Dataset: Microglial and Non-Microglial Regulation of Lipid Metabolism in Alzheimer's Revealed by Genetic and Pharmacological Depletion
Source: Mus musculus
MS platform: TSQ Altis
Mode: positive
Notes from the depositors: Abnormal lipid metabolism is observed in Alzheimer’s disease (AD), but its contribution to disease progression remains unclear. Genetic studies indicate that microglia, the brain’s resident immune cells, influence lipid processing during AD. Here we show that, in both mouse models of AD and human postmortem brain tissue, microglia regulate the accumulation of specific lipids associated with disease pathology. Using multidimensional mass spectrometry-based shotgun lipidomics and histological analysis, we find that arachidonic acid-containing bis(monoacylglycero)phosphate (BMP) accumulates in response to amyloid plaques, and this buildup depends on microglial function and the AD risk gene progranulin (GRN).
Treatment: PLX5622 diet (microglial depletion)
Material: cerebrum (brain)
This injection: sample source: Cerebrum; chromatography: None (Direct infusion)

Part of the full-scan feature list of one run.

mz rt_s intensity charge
556.8 8 7.6e4 -
540.5 13 9.2e4 -
500.4 13 8.7e4 -
411.4 14 1.7e5 -
522.7 14 5.7e4 -
587.0 14 6.8e4 -
410.7 16 8.6e4 -
570.0 17 6.0e4 -
576.5 18 1.8e5 -
570.8 22 1.2e5 -
585.8 23 1.0e5 -
564.4 25 1.4e5 -
